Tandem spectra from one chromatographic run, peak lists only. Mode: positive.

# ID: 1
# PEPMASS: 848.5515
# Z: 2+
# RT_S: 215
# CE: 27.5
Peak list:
* 131.0705=3
* 133.0864=28
* 137.0600=2
* 155.0707=2
* 175.0970=3
* 177.1126=9
* 309.2796=100
* 310.2831=4
* 375.2038=3
* 419.2326=3

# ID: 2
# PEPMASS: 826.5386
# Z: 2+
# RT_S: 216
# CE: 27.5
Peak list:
* 131.0700=3
* 133.0864=30
* 155.0707=3
* 177.1128=10
* 239.1496=3
* 309.2796=100
* 310.2828=4
* 331.1759=3
* 375.2039=3
* 419.2305=3

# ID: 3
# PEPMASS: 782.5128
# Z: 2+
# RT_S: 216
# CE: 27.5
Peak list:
* 111.0444=3
* 133.0864=42
* 137.0601=4
* 155.0706=4
* 177.1127=14
* 239.1497=4
* 283.1755=4
* 309.2795=100
* 310.2830=4
* 331.1758=3

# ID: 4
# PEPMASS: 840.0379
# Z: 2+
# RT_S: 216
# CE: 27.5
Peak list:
* 131.0703=3
* 133.0864=34
* 137.0597=3
* 155.0705=3
* 177.1129=9
* 239.1494=3
* 283.1761=3
* 309.2795=100
* 310.2815=5
* 331.1769=3

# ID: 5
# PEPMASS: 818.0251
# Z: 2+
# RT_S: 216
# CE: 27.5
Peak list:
* 131.0701=3
* 133.0863=41
* 137.0600=3
* 155.0706=3
* 177.1128=12
* 243.1233=3
* 283.1767=3
* 309.2796=100
* 310.2838=5
* 327.2022=3

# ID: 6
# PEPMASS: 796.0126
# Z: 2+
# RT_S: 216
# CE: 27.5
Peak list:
* 111.0439=3
* 131.0701=4
* 133.0864=45
* 137.0596=4
* 155.0702=4
* 177.1126=13
* 283.1760=4
* 309.2796=100
* 310.2827=6
* 375.2024=4

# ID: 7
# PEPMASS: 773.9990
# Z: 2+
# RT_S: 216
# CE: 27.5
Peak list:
* 111.0439=6
* 131.0701=5
* 133.0864=55
* 137.0595=5
* 155.0704=5
* 177.1127=17
* 239.1501=5
* 283.1758=5
* 287.1502=4
* 309.2795=100

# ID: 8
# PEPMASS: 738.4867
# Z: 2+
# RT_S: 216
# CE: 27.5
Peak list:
* 111.0443=9
* 113.0602=9
* 131.0708=8
* 133.0864=100
* 137.0604=8
* 155.0707=11
* 177.1127=27
* 283.1764=8
* 309.2796=94
* 310.2824=7

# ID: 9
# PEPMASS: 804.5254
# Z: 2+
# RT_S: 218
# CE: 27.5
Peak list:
* 133.0863=30
* 155.0702=3
* 177.1125=9
* 239.1502=3
* 243.1233=2
* 287.1499=3
* 309.2795=100
* 310.2824=4
* 331.1768=3
* 375.2023=3

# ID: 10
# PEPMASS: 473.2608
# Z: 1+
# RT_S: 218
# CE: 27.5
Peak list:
* 71.0858=6
* 77.0761=5
* 91.9485=7
* 91.9536=9
* 146.9823=50
* 327.2914=25
* 407.7013=5
* 435.6771=5
* 473.2653=100

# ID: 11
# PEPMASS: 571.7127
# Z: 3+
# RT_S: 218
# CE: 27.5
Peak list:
* 146.9802=9
* 215.2559=9
* 227.8887=9
* 231.8259=11
* 298.0381=11
* 310.1077=11
* 512.2845=100
* 824.5876=15
* 1065.9388=14
* 1391.5472=16

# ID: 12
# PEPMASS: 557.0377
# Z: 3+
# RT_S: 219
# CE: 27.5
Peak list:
* 139.0021=42
* 154.2315=53
* 216.1998=51
* 240.9426=54
* 248.5351=56
* 337.2361=100
* 380.8307=61
* 661.1849=77
* 752.1057=83
* 922.2900=81

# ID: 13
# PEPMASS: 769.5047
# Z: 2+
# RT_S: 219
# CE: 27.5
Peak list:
* 106.5691=6
* 133.0864=36
* 170.5922=6
* 177.1120=8
* 194.6079=6
* 283.2640=100
* 299.4872=6
* 617.1299=6
* 723.1979=6
* 784.5581=6

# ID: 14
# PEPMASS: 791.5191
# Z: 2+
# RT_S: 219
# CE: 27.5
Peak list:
* 133.0865=35
* 161.9422=5
* 177.1124=14
* 283.2639=100
* 284.2673=26
* 389.5938=6
* 404.5739=6
* 592.7075=6
* 892.1366=7
* 1559.2949=11

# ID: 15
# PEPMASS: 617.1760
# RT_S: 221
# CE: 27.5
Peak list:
* 62.0184=1
* 89.0603=1
* 91.9502=2
* 129.8291=1
* 157.1541=1
* 398.1109=1
* 550.3865=1
* 557.1665=2
* 558.1690=27
* 617.1819=100

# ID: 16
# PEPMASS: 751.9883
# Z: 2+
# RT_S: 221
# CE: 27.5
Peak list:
* 111.0446=6
* 131.0710=4
* 133.0864=57
* 134.0896=4
* 137.0604=6
* 155.0711=6
* 177.1127=15
* 239.1499=4
* 309.2796=100
* 310.2831=21

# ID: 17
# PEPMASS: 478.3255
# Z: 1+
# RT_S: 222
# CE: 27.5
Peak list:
* 86.0966=67
* 91.9518=84
* 184.0739=32
* 419.2641=27
* 478.3304=100

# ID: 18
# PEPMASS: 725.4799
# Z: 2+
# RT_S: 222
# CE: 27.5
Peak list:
* 133.0866=53
* 139.2091=18
* 283.2655=100
* 421.6753=21
* 517.7433=22
* 1365.5463=24

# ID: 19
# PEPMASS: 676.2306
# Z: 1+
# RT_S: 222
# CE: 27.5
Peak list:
* 91.9520=2
* 557.1656=10
* 616.1789=100
* 657.2076=2

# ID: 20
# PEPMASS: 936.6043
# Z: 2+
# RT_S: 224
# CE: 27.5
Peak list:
* 133.0862=33
* 157.5391=5
* 175.0964=5
* 177.1126=8
* 298.1808=5
* 309.2798=100
* 310.2825=7
* 553.2339=7
* 678.3626=6
* 771.3271=7

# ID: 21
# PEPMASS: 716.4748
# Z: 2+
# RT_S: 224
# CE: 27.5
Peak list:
* 111.0445=5
* 133.0863=40
* 137.0604=4
* 155.0708=4
* 177.1126=15
* 239.1493=3
* 287.1495=4
* 309.2795=100
* 310.2832=7
* 331.1756=4

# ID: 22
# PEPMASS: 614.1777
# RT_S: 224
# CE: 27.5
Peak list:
* 51.0622=4
* 91.9514=9
* 98.9996=6
* 175.0487=7
* 224.0452=6
* 287.7261=8
* 555.1693=29
* 614.1832=100

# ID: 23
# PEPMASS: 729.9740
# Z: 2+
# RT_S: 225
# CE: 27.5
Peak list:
* 111.0447=8
* 131.0714=5
* 133.0863=45
* 177.1133=9
* 184.0746=4
* 287.1496=3
* 309.2795=100
* 309.3148=5
* 310.2835=4
* 311.2971=3

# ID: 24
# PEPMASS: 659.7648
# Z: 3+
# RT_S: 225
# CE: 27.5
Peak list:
* 144.4822=9
* 251.9108=13
* 290.6818=11
* 309.2801=52
* 363.4320=13
* 617.1844=22
* 618.1850=100
* 619.1898=23
* 953.3801=15
* 1958.5029=21

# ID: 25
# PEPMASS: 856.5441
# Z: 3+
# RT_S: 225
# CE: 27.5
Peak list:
* 177.1129=15
* 309.2806=20
* 311.2950=100
* 312.3004=20
* 363.7090=11
* 504.9838=13
* 953.5079=16
* 1516.7197=17

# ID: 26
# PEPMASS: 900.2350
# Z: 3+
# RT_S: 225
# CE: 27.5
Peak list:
* 190.0494=9
* 239.1509=10
* 305.9637=10
* 309.2802=20
* 311.2944=100
* 312.2978=15
* 350.9100=9

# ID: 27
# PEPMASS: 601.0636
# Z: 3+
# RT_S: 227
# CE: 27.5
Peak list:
* 184.0738=100
* 309.2798=22
* 341.3053=33
* 445.7498=19
* 565.1704=18
* 592.0404=21
* 690.9546=21
* 849.6075=19
* 866.1980=18
* 923.2848=19

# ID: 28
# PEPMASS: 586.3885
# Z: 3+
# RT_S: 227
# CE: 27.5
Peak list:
* 132.2926=49
* 207.7609=70
* 262.5486=87
* 307.2502=84
* 373.7064=80
* 375.2745=82
* 429.3126=90
* 647.7006=100

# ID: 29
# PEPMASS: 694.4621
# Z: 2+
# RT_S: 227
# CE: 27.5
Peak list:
* 131.0710=5
* 133.0863=43
* 155.0705=6
* 177.1130=11
* 184.0741=17
* 199.0983=5
* 242.8041=5
* 243.1236=6
* 287.1489=5
* 309.2793=100

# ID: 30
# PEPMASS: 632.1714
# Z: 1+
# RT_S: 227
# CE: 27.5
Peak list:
* 64.9836=23
* 91.9514=100
* 572.1489=42
* 614.1616=25
* 632.1725=77

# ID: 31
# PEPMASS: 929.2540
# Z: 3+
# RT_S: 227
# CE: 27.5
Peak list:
* 218.6724=16
* 269.3640=24
* 309.2793=66
* 309.3136=28
* 311.2953=100
* 337.4872=26
* 388.9449=24
* 440.9653=26
* 559.5141=26
* 647.2785=27

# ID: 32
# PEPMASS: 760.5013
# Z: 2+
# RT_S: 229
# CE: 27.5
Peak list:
* 111.0447=3
* 113.0605=4
* 131.0708=5
* 133.0863=40
* 137.0606=4
* 177.1127=12
* 184.0741=21
* 309.2795=100
* 310.2842=4
* 327.2019=3

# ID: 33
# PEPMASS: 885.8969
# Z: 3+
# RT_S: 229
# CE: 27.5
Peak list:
* 184.0741=11
* 209.9932=9
* 309.2793=26
* 311.2959=100
* 312.2986=28
* 367.3015=11
* 546.3556=13
* 680.6445=14
* 1516.4099=14
* 1825.6096=15

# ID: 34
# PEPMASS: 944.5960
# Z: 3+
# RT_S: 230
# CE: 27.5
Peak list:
* 275.3586=26
* 308.9513=32
* 309.2801=38
* 311.2958=100
* 546.3576=54
* 554.5497=33
* 598.2513=32
* 1666.3723=49

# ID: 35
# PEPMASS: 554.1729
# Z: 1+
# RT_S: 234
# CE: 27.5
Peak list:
* 91.9518=49
* 104.1073=100
* 184.0738=84
* 497.5881=34

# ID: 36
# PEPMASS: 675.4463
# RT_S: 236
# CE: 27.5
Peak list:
* 89.0601=100
* 91.9487=33
* 91.9544=29
* 92.9699=16
* 133.0865=53
* 184.0738=25
* 202.0186=18
* 311.2952=53
* 357.1187=20
* 414.7815=27

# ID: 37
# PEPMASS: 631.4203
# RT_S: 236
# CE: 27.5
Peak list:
* 89.0601=72
* 91.9534=84
* 104.1074=94
* 146.9824=46
* 233.9089=39
* 425.0121=38
* 487.2810=100
* 488.9415=41
* 546.3504=55
* 555.7634=40

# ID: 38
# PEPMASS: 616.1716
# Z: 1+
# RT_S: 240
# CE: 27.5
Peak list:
* 81.0595=4
* 91.9530=11
* 128.9242=4
* 182.9438=4
* 265.1528=5
* 391.8665=5
* 517.5801=5
* 557.1666=27
* 590.6036=4
* 616.1778=100

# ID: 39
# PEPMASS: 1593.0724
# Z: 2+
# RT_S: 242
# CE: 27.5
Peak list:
* 487.2812=58
* 538.3884=4
* 546.3549=100
* 547.3555=2
* 1069.7212=14

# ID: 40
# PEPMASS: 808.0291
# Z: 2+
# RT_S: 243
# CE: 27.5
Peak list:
* 133.0862=62
* 165.2713=50
* 184.0739=94
* 212.4169=68
* 309.2809=81
* 471.0399=73
* 487.2802=100
* 553.0933=78
* 939.1652=89
* 1041.1191=98

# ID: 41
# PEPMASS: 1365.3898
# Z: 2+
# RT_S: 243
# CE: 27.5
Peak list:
* 487.2811=60
* 488.2843=3
* 538.3872=3
* 546.2790=2
* 546.3547=100
* 547.3577=4
* 1069.7262=14
* 1070.7332=3
* 1715.9692=3

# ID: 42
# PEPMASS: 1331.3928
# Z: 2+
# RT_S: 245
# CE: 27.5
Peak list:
* 341.3049=3
* 487.2809=80
* 488.2854=11
* 538.3868=4
* 546.3549=100
* 547.3581=17
* 1069.7205=9
* 1070.7233=3

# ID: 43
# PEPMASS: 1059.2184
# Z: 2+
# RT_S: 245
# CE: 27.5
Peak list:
* 184.0738=54
* 221.6152=27
* 229.4417=21
* 245.2637=24
* 278.7119=28
* 323.4249=25
* 399.0927=25
* 487.2816=100
* 546.3574=86
* 599.0695=31

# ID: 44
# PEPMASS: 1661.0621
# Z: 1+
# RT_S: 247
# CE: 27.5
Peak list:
* 130.3653=13
* 261.6532=16
* 275.0863=16
* 302.2520=16
* 425.9334=20
* 487.2812=100
* 546.3577=93
* 614.8523=21

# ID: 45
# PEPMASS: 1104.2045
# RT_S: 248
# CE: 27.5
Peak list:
* 91.9487=21
* 91.9548=20
* 104.1074=100
* 209.9505=10
* 357.0126=10
* 487.2795=54
* 488.2832=12
* 546.3539=51
* 547.3582=10
* 935.3734=10

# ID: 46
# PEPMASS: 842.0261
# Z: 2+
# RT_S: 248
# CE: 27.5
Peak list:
* 118.1721=31
* 133.0866=100
* 172.3098=45
* 311.2958=49
* 357.8709=53
* 436.4629=62
* 1155.0057=65
* 1433.4287=67

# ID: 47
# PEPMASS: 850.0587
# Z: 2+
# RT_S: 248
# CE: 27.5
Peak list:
* 133.0863=40
* 177.1132=13
* 311.2948=100
* 312.3007=26
* 465.2416=11
* 466.2410=18
* 487.2847=23
* 488.2867=29
* 547.3619=12
* 946.6915=11

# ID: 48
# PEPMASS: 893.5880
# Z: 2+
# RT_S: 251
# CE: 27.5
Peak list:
* 133.0860=100
* 184.0740=36
* 309.2796=100
* 311.2946=92
* 464.1823=28
* 723.6282=33
* 1161.9333=36
* 1162.5693=31
* 1221.1648=31
* 1705.4399=39

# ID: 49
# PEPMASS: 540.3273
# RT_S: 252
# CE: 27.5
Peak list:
* 86.0968=5
* 89.0597=2
* 91.9506=6
* 104.1074=22
* 105.1108=6
* 184.0740=100
* 185.0777=40
* 186.0787=24
* 453.6556=2
* 522.3817=3

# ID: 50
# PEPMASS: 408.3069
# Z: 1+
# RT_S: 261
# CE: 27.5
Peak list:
* 59.9952=17
* 64.0512=19
* 91.9528=100
* 108.9823=22
* 163.8000=20
* 262.2674=25
* 320.1438=24

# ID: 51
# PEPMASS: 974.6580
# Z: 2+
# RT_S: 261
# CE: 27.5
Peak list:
* 177.1114=18
* 239.4215=19
* 241.3960=18
* 258.1083=20
* 309.1227=27
* 309.2789=100
* 310.2834=28
* 321.2428=22
* 323.2590=39
* 1612.3662=33

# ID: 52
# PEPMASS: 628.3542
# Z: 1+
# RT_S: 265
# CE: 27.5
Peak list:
* 91.9506=51
* 94.9830=9
* 104.1075=100
* 169.8034=11
* 184.0739=18
* 501.2978=61
* 560.3711=27

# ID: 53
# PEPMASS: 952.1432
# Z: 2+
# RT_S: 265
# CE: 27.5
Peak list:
* 133.0860=56
* 182.7173=17
* 302.7212=20
* 304.9572=21
* 309.2796=100
* 310.2855=36
* 321.8129=23
* 323.2586=24
* 932.6418=25
* 1756.1969=34

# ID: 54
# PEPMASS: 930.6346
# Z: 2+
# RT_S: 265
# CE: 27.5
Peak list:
* 133.0859=33
* 258.1021=10
* 285.3493=12
* 309.2794=100
* 323.2584=17
* 428.1769=17
* 1444.9248=16
* 1633.6133=19
* 1665.6073=18

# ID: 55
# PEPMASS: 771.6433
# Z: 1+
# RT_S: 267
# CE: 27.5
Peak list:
* 89.0600=88
* 91.9519=100
* 133.0863=62
* 529.7260=46
* 664.0851=60

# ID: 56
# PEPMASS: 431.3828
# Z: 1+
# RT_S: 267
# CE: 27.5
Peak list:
* 54.0530=40
* 91.9524=100
* 163.0373=51
* 379.2740=66

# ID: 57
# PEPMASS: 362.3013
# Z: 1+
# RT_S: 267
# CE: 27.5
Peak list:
* 68.9223=2
* 73.9987=2
* 91.9516=4
* 103.9778=2
* 280.0286=2
* 362.3040=100

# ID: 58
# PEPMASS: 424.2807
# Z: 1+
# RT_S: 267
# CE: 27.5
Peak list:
* 56.0201=16
* 58.0657=100
* 76.0356=18
* 83.9858=22
* 91.9522=35
* 110.9025=22
* 148.8693=19

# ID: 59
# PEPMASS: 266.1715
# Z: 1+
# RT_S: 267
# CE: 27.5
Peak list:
* 61.0031=2
* 91.9510=3
* 220.1676=4
* 245.9911=2
* 266.1735=100

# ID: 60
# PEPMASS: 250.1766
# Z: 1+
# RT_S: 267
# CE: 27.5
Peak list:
* 63.0204=1
* 85.8796=1
* 91.9507=2
* 240.9254=1
* 250.1785=100

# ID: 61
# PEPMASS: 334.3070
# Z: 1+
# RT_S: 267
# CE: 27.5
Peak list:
* 76.0449=51
* 157.1473=56
* 296.2505=61
* 317.2844=100

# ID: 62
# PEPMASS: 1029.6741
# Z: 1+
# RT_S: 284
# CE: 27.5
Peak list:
* 86.0966=4
* 89.0600=4
* 91.9487=3
* 125.0005=3
* 184.0740=100

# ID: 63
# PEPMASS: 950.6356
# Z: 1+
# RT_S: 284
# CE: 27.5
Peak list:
* 87.0446=3
* 89.0599=14
* 91.9488=4
* 91.9539=5
* 133.0865=6
* 203.1072=5
* 259.1701=100
* 259.1978=3
* 309.2792=7
* 543.2994=3

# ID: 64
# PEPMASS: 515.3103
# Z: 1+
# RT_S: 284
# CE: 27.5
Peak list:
* 75.9595=14
* 91.9498=59
* 104.9429=18
* 146.9823=85
* 180.0497=21
* 369.3362=39
* 515.3134=100

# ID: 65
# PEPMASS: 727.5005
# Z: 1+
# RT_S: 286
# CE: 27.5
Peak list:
* 89.0602=21
* 91.9490=24
* 91.9540=15
* 182.2124=11
* 247.9963=13
* 466.2940=100

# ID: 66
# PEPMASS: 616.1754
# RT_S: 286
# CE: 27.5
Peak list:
* 91.9503=23
* 104.1073=35
* 193.0505=13
* 313.9819=13
* 320.1062=13
* 322.9780=13
* 337.2354=55
* 338.2385=27
* 557.1612=25
* 616.1780=100

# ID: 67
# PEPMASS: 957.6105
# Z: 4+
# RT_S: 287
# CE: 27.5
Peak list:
* 307.2615=20
* 309.2788=100
* 368.5325=19
* 402.0984=19
* 673.8447=23
* 701.3140=25
* 1875.4097=31
* 2218.4443=29

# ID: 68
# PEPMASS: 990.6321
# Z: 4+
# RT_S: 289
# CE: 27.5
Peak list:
* 309.2795=100
* 310.2817=24
* 321.1358=22
* 612.1256=30
* 708.3859=31
* 899.8939=32
* 1290.0404=34
* 1866.6140=31

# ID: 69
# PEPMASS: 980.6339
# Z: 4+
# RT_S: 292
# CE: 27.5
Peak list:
* 307.2640=18
* 309.2780=100
* 310.2827=19
* 398.1002=15
* 452.1839=13
* 508.2936=17
* 680.1408=16
* 875.8567=16
* 1737.0007=17
* 3712.4878=20

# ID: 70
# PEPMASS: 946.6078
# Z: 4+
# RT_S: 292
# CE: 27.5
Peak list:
* 268.2321=22
* 309.2799=100
* 310.2821=32
* 404.6317=22
* 415.2511=22
* 508.3241=28
* 814.8874=26
* 1716.5120=30
* 1948.5634=28
* 2168.1194=29

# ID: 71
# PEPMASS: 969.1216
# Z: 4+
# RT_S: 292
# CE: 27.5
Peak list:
* 309.2800=100
* 310.2839=15
* 334.4572=12
* 551.4654=13
* 595.4830=12
* 690.5769=13
* 3558.6133=18

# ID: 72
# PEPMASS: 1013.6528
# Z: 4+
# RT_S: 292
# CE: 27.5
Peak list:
* 279.5397=15
* 309.2804=100
* 310.2836=23
* 326.8171=16
* 355.3482=15
* 431.6311=20
* 777.7252=21
* 3026.7209=28
* 3064.1887=27

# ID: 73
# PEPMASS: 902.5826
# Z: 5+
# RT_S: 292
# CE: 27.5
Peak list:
* 309.2792=100
* 310.2834=13
* 422.1130=8
* 508.2833=12
* 542.6215=9
* 603.5386=25
* 693.8062=11
* 1355.6152=11
* 2867.6245=13

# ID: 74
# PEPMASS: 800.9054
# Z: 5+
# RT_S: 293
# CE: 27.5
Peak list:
* 283.2653=18
* 309.2799=100
* 310.2837=26
* 513.7814=21
* 701.8515=21
* 847.6592=21
* 1638.9065=25
* 1808.2844=22
* 2987.1111=28
* 3529.1599=26

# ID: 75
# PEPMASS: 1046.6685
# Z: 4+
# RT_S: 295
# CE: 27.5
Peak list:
* 307.2661=15
* 309.2802=100
* 310.2831=20
* 378.3121=14
* 680.1411=14
* 711.5495=17
* 713.2417=15
* 1501.0062=17
* 1565.7869=16
* 1600.5710=16

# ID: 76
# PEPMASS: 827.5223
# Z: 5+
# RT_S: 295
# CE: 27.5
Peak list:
* 283.2650=19
* 309.2799=100
* 310.2827=13
* 376.4250=12
* 543.1238=15
* 719.8038=14
* 742.3600=15
* 838.2518=14
* 1084.5286=15
* 1594.5669=18

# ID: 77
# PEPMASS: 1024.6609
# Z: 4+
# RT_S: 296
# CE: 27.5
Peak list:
* 307.2653=18
* 309.2794=100
* 314.9222=15
* 341.8309=14
* 457.0735=16
* 478.2874=19
* 508.3940=21
* 535.7535=17
* 781.4208=19
* 886.7483=20

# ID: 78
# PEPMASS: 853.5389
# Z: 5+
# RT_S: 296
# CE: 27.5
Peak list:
* 309.2793=100
* 310.2838=19
* 326.8389=9
* 330.3277=10
* 499.9993=13
* 519.4686=12
* 630.9194=13

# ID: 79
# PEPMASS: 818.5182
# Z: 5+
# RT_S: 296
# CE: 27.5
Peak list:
* 283.2637=16
* 309.2804=100
* 310.2820=18
* 595.1086=15
* 674.0789=16
* 995.0649=18
* 2131.3059=20
* 2855.0864=21
* 3673.2993=21
* 3771.5320=21

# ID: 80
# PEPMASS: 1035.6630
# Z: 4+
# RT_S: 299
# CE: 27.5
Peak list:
* 307.2654=17
* 309.2796=100
* 310.2827=17
* 508.3421=22
* 634.8968=16
* 698.1002=19
* 793.6444=20
* 987.4960=16
* 1665.1022=21
* 2373.1980=18

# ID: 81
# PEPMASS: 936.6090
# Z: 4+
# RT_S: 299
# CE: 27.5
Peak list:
* 307.2660=12
* 309.2799=100
* 420.5694=9
* 508.4154=15
* 707.8887=14
* 805.4515=13
* 850.4811=11
* 1250.4645=14
* 2017.3134=14
* 3520.0007=16

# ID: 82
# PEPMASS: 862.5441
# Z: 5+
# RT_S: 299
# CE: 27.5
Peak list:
* 309.2797=100
* 310.2835=23
* 353.3536=7
* 465.2054=8
* 567.5162=8
* 1033.7040=10
* 2216.7966=10

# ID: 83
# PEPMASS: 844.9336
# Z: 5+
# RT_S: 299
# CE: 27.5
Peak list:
* 309.2799=100
* 310.2835=18
* 362.8690=11
* 374.8611=8
* 508.3643=8
* 567.9849=9
* 1388.1473=13
* 2856.2739=13

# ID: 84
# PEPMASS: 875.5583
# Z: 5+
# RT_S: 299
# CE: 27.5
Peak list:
* 309.2797=100
* 310.2853=13
* 337.5404=10
* 521.3015=10
* 680.1601=12
* 1596.7643=16
* 1597.1940=15
* 2257.7498=14
* 2418.6873=18

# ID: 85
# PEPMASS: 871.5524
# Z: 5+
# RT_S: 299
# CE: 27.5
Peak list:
* 309.2794=100
* 310.2843=30
* 420.7176=6
* 459.5374=8
* 638.0786=7
* 1858.3065=8
* 2255.3020=10

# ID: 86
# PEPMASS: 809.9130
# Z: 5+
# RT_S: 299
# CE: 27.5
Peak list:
* 309.2790=100
* 310.2836=28
* 414.2352=14
* 554.9982=13
* 558.0678=15
* 1713.3932=19
* 1763.8973=17
* 2295.7905=20
* 3376.6606=24
* 3462.5654=22

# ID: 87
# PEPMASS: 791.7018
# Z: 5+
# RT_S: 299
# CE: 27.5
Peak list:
* 271.0794=15
* 283.2647=27
* 309.2802=100
* 310.2841=21
* 380.6694=15
* 667.5475=17
* 767.6255=21
* 1611.0079=19
* 3243.3740=27
* 3669.6477=23

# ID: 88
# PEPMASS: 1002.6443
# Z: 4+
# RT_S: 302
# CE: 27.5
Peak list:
* 307.2646=16
* 309.2794=100
* 310.2841=19
* 612.2294=9
* 824.6589=9
* 937.3572=9
* 1092.4047=10
* 1602.8169=9
* 1957.8917=10
* 3361.4031=11

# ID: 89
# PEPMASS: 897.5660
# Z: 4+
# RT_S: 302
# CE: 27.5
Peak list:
* 282.0101=10
* 283.2643=16
* 309.2801=100
* 310.2838=22
* 712.5345=15

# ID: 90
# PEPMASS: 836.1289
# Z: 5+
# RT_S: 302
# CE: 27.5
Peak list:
* 309.2798=100
* 310.2826=24
* 517.3931=11
* 557.3739=12
* 653.4828=16
* 926.0312=13
* 1059.6666=12
* 1591.9591=16
* 1684.4463=17

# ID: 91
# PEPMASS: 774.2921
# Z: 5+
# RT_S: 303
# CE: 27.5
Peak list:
* 283.2648=36
* 309.2787=100
* 382.1924=25
* 508.3962=23
* 518.6923=23
* 823.1761=26
* 2187.0295=34
* 2376.9648=31
* 2541.0544=36
* 3534.4121=32

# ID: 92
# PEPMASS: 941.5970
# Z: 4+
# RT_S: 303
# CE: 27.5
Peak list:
* 283.2639=18
* 298.0089=8
* 309.2795=100
* 310.2837=23
* 492.0422=8
* 494.2308=11
* 583.8352=11
* 1642.0728=13

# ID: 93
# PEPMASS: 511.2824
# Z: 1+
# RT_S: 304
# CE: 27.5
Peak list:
* 75.0246=7
* 91.9517=27
* 142.9391=100
* 415.8731=8

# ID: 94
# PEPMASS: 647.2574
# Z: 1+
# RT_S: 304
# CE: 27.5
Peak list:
* 91.9500=6
* 142.9390=38
* 144.1233=3
* 164.9211=100
* 169.2024=3
* 217.0777=3
* 232.9086=45
* 387.7919=4

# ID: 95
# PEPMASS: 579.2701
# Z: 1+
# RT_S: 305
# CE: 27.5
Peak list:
* 91.9470=9
* 91.9519=39
* 104.1070=23
* 142.9391=29
* 164.9210=100
* 184.0744=29
* 198.0931=8
* 267.8007=8
* 508.2252=13
* 508.3022=10

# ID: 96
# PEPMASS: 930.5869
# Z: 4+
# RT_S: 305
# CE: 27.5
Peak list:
* 259.5365=9
* 283.2648=22
* 309.2785=100
* 310.2840=29
* 422.9131=12
* 466.4090=11
* 490.1198=10
* 508.8218=11
* 2617.0872=16

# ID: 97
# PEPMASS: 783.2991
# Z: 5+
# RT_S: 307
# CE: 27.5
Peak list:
* 283.2629=22
* 300.8970=44
* 309.2793=100
* 310.2840=30
* 317.7612=23
* 431.2420=27
* 646.6855=28
* 806.2169=31
* 1759.3396=36

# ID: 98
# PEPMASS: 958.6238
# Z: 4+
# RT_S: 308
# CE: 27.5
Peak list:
* 307.2654=10
* 309.2798=100
* 309.3141=7
* 310.2840=25
* 327.2024=8
* 592.9890=7
* 645.5480=6
* 1069.4086=7
* 1645.2449=9
* 2368.5027=7

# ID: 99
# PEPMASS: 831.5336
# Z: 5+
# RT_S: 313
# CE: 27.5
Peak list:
* 309.2794=100
* 310.2823=19
* 413.2600=16
* 688.5280=21
* 2016.0100=19
* 3562.2859=25

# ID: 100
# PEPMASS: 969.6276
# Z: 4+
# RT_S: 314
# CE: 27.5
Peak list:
* 283.1778=6
* 307.2637=8
* 309.2797=100
* 310.2834=25
* 533.6745=7
* 666.1390=7
* 733.8344=8
* 1003.3204=8
* 2194.1902=8
* 2478.8503=8

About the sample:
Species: Mus musculus
Acquired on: Thermo Q Exactive Orbitrap
Medium: control diet
Treatment: vehicle
Material: blood plasma
Sample: sample source: Plasma; chromatography: Reversed phase; Thermo Acclaim C30 (150 x 2.1mm,3um)
Data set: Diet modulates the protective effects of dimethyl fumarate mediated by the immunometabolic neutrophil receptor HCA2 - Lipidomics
